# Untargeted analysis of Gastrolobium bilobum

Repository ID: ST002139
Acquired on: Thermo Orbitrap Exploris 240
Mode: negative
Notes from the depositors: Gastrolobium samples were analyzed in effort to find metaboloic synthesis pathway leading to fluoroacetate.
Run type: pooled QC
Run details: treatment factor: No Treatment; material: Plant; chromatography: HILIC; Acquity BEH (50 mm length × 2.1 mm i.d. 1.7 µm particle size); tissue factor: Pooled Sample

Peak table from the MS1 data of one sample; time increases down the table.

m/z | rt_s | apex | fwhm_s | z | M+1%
175.0248 | 84 | 1.3e5 | 6 | - | -
187.8609 | 84 | 1.3e5 | 2 | - | -
441.1898 | 84 | 8.6e4 | 2 | - | -
325.1140 | 84 | 8.3e4 | 2 | - | -
161.9820 | 84 | 6.2e4 | 2 | - | -
195.8553 | 84 | 5.8e4 | 2 | - | -
171.8315 | 84 | 5.6e4 | 3 | - | -
158.9755 | 84 | 5.3e4 | 13 | - | -
253.0314 | 84 | 5.2e4 | 6 | - | -
153.8686 | 84 | 4.6e4 | 4 | - | -
180.8997 | 84 | 4.0e4 | 3 | - | -
235.9536 | 85 | 1.4e5 | 5 | - | -
451.2185 | 85 | 1.3e5 | 3 | 1 | 37
468.2087 | 85 | 1.1e5 | 4 | - | -
342.1040 | 85 | 1.1e5 | 4 | - | -
165.0226 | 85 | 7.6e4 | 6 | - | -
210.9316 | 85 | 7.2e4 | 4 | - | -
174.8285 | 85 | 7.0e4 | 3 | - | -
197.8523 | 85 | 5.6e4 | 3 | - | -
278.0004 | 85 | 4.1e4 | 4 | - | -
286.0781 | 85 | 3.9e4 | 2 | - | -
293.1761 | 85 | 3.7e4 | 16 | - | -
432.1513 | 85 | 5.5e4 | 2 | - | -
364.1250 | 85 | 4.6e4 | 1 | - | -
197.0289 | 85 | 3.5e4 | 2 | - | -
133.0506 | 85 | 4.0e5 | 2 | - | -
385.1468 | 85 | 6.7e4 | 2 | - | -
381.1152 | 85 | 4.7e4 | 2 | - | -
190.0357 | 85 | 4.5e4 | 6 | - | -
272.0888 | 85 | 4.2e4 | 2 | - | -
741.0975 | 85 | 5.8e4 | 3 | - | -
468.1282 | 85 | 3.6e4 | 2 | - | -
466.1929 | 85 | 3.3e4 | 1 | - | -
69.2409 | 86 | 2.3e5 | 2 | - | -
355.1037 | 86 | 2.3e5 | 2 | 1 | 19
129.9364 | 86 | 2.2e5 | 6 | - | -
688.1632 | 86 | 9.2e4 | 2 | - | -
216.0513 | 86 | 8.6e4 | 3 | - | -
189.0405 | 86 | 7.2e4 | 5 | - | -
495.1473 | 86 | 7.1e4 | 2 | - | -
69.3523 | 86 | 5.9e4 | 1 | - | -
737.1550 | 86 | 5.1e4 | 3 | - | -
411.1296 | 86 | 4.7e4 | 2 | - | -
231.0874 | 86 | 3.9e4 | 7 | - | -
76.2405 | 86 | 3.8e4 | 2 | - | -
385.1143 | 86 | 3.8e4 | 2 | - | -
311.0561 | 86 | 3.8e5 | 1 | 1 | 20
202.9289 | 86 | 1.3e5 | 1 | - | -
227.0608 | 86 | 9.5e4 | 1 | - | -
549.2018 | 86 | 4.9e4 | 2 | - | -
727.1723 | 86 | 4.5e4 | 3 | - | -
176.0645 | 86 | 3.9e4 | 3 | - | -
252.0514 | 86 | 4.2e5 | 3 | 1 | 19
102.9320 | 86 | 1.2e5 | 10 | - | -
515.1193 | 86 | 6.1e4 | 3 | - | -
501.1595 | 86 | 5.7e4 | 2 | - | -
450.1617 | 87 | 5.3e5 | 2 | 1 | 26
423.1427 | 87 | 1.9e5 | 2 | 1 | 17
68.9957 | 87 | 1.0e5 | 1 | - | -
487.0914 | 87 | 9.5e4 | 2 | - | -
691.1491 | 87 | 7.8e4 | 6 | 1 | 45
174.9263 | 87 | 5.3e4 | 7 | - | -
130.9365 | 87 | 3.6e4 | 4 | - | -
267.0661 | 87 | 4.8e5 | 1 | 1 | 16
93.0079 | 87 | 3.9e5 | 13 | - | -
388.0919 | 87 | 2.1e5 | 2 | 1 | 22
361.0729 | 87 | 8.0e4 | 2 | - | -
224.8661 | 87 | 5.3e4 | 1 | - | -
94.9808 | 87 | 4.9e5 | 1 | - | -
483.1540 | 87 | 6.2e4 | 1 | - | -
209.0667 | 87 | 1.1e5 | 3 | - | -
315.9380 | 87 | 4.3e4 | 5 | - | -
121.0295 | 87 | 4.2e4 | 2 | - | -
173.9262 | 88 | 4.1e5 | 4 | - | -
175.0612 | 88 | 3.9e5 | 5 | - | -
687.1605 | 88 | 3.6e5 | 3 | - | -
287.0082 | 88 | 3.4e5 | 1 | - | -
719.1497 | 88 | 2.9e5 | 1 | 1 | 23
223.0612 | 88 | 2.7e5 | 1 | 1 | 12
69.2409 | 88 | 2.6e5 | 1 | - | -
669.1672 | 88 | 2.0e5 | 2 | 1 | 36
230.1033 | 88 | 1.8e5 | 1 | - | -
228.0878 | 88 | 1.8e5 | 1 | - | -
237.0404 | 88 | 1.8e5 | 3 | - | -
202.9289 | 88 | 1.5e5 | 1 | - | -
343.1400 | 88 | 1.4e5 | 1 | - | -
273.8910 | 88 | 8.2e4 | 2 | - | -
69.3524 | 88 | 7.1e4 | 1 | - | -
158.9391 | 88 | 6.5e4 | 1 | - | -
313.0355 | 88 | 5.7e4 | 4 | - | -
281.9142 | 88 | 5.2e4 | 1 | - | -
187.0612 | 88 | 4.8e4 | 4 | - | -
132.9235 | 88 | 4.5e4 | 3 | - | -
757.2187 | 88 | 4.3e4 | 1 | - | -
403.1610 | 88 | 4.3e4 | 1 | - | -
171.0663 | 88 | 4.1e4 | 7 | - | -
120.0316 | 88 | 1.4e5 | 1 | - | -
93.0206 | 88 | 8.9e4 | 1 | - | -
223.9086 | 88 | 6.4e4 | 2 | - | -
362.8753 | 88 | 4.3e4 | 6 | - | -
203.0561 | 88 | 3.9e4 | 5 | - | -
321.0465 | 88 | 3.5e4 | 2 | - | -
311.0562 | 88 | 4.4e5 | 1 | 1 | 21
221.0667 | 88 | 1.8e5 | 3 | - | -
199.0379 | 88 | 5.6e4 | 3 | - | -
500.1622 | 88 | 4.6e4 | 1 | - | -
280.9429 | 88 | 4.4e4 | 3 | - | -
208.0614 | 88 | 3.7e4 | 3 | - | -
259.0401 | 88 | 3.4e4 | 2 | - | -
257.0434 | 88 | 1.2e5 | 2 | - | -
297.0769 | 88 | 8.2e4 | 3 | - | -
370.0992 | 88 | 7.4e4 | 2 | - | -
267.0661 | 89 | 5.1e5 | 1 | 1 | 23
284.0624 | 89 | 1.6e5 | 2 | - | -
471.1293 | 89 | 8.5e4 | 1 | - | -
373.0446 | 89 | 8.2e4 | 5 | - | -
390.1076 | 89 | 8.0e4 | 2 | - | -
192.0336 | 89 | 7.7e4 | 2 | - | -
189.0339 | 89 | 6.9e4 | 2 | - | -
373.1167 | 89 | 4.7e4 | 2 | - | -
376.0885 | 89 | 2.0e5 | 2 | 1 | 15
401.1091 | 89 | 1.5e5 | 1 | 1 | 25
449.2028 | 89 | 1.2e5 | 2 | 1 | 28
391.0801 | 89 | 5.5e4 | 1 | - | -
353.1087 | 89 | 3.4e4 | 3 | - | -
325.0778 | 89 | 4.5e5 | 9 | 1 | 15
166.0510 | 89 | 3.2e5 | 2 | 1 | 12
371.0989 | 89 | 1.3e5 | 2 | - | -
281.0453 | 89 | 1.1e5 | 1 | - | -
418.0994 | 89 | 1.0e5 | 2 | - | -
421.1366 | 89 | 9.9e4 | 2 | - | -
307.0668 | 89 | 8.3e4 | 5 | - | -
361.0697 | 89 | 6.1e4 | 1 | - | -
411.1081 | 89 | 5.6e4 | 1 | - | -
461.1667 | 89 | 4.8e4 | 2 | - | -
358.0268 | 89 | 3.3e4 | 3 | - | -
407.1099 | 89 | 1.2e5 | 2 | 1 | 29
129.0193 | 90 | 5.0e5 | 3 | 1 | 6
413.2182 | 90 | 1.8e5 | 1 | 1 | 23
656.1466 | 90 | 1.2e5 | 1 | - | -
339.0932 | 90 | 9.0e4 | 4 | - | -
227.0535 | 90 | 8.2e4 | 2 | - | -
631.1256 | 90 | 7.3e4 | 1 | - | -
403.1610 | 90 | 5.7e4 | 1 | - | -
307.1764 | 90 | 5.0e4 | 2 | - | -
459.2236 | 90 | 4.9e4 | 2 | - | -
352.0998 | 90 | 4.5e4 | 3 | - | -
287.9944 | 90 | 4.5e4 | 7 | - | -
188.0353 | 90 | 2.6e5 | 2 | - | -
629.1276 | 90 | 1.9e5 | 1 | - | -
252.0185 | 90 | 6.5e4 | 2 | - | -
357.1556 | 90 | 4.8e4 | 2 | - | -
263.9400 | 90 | 4.3e4 | 6 | - | -
351.1198 | 91 | 2.3e5 | 3 | 1 | 17
236.9530 | 91 | 9.4e4 | 6 | - | -
531.1719 | 91 | 7.8e4 | 1 | - | -
423.1428 | 91 | 5.9e4 | 2 | - | -
290.9450 | 91 | 4.6e4 | 7 | - | -
183.0133 | 91 | 3.3e4 | 6 | - | -
147.0663 | 91 | 4.2e5 | 5 | 1 | 8
215.9732 | 91 | 1.9e5 | 8 | - | -
387.1663 | 91 | 1.8e5 | 2 | - | -
244.0827 | 91 | 1.5e5 | 3 | - | -
323.0888 | 91 | 6.7e4 | 2 | - | -
273.9787 | 91 | 6.7e4 | 7 | - | -
232.9758 | 91 | 6.1e4 | 7 | - | -
244.0132 | 91 | 5.5e4 | 3 | - | -
333.0830 | 91 | 4.1e4 | 2 | - | -
249.9225 | 91 | 4.1e4 | 2 | - | -
71.0139 | 91 | 3.9e4 | 7 | - | -
235.9536 | 91 | 2.5e5 | 6 | - | -
247.0725 | 91 | 2.3e5 | 3 | 1 | 18
229.9890 | 91 | 6.4e4 | 3 | - | -
589.1563 | 91 | 4.7e4 | 2 | - | -
231.9167 | 91 | 4.7e4 | 3 | - | -
267.0735 | 92 | 5.1e5 | 2 | 1 | 24
293.0491 | 92 | 2.5e5 | 4 | - | -
313.1142 | 92 | 2.5e5 | 3 | 1 | 23
243.1714 | 92 | 2.0e5 | 2 | - | -
449.2027 | 92 | 1.1e5 | 1 | - | -
225.0617 | 92 | 1.0e5 | 5 | - | -
216.0361 | 92 | 1.0e5 | 4 | - | -
335.0612 | 92 | 8.2e4 | 2 | - | -
327.1299 | 92 | 6.1e4 | 2 | - | -
443.1562 | 92 | 5.4e4 | 1 | - | -
356.0834 | 92 | 3.8e4 | 2 | - | -
246.9915 | 92 | 3.5e4 | 2 | - | -
228.0878 | 92 | 9.9e4 | 2 | - | -
431.1198 | 92 | 9.3e4 | 2 | 1 | 30
448.1100 | 92 | 6.8e4 | 2 | - | -
303.0503 | 92 | 6.4e4 | 2 | - | -
421.0910 | 92 | 4.8e4 | 1 | - | -
479.1198 | 92 | 4.7e4 | 2 | - | -
325.0326 | 92 | 4.5e4 | 1 | - | -
254.0241 | 92 | 3.3e4 | 3 | - | -
308.0671 | 92 | 3.1e5 | 2 | - | -
335.0862 | 92 | 2.1e5 | 1 | - | -
340.0777 | 92 | 2.0e5 | 2 | - | -
271.0870 | 92 | 1.2e5 | 2 | - | -
161.0092 | 92 | 1.2e5 | 2 | - | -
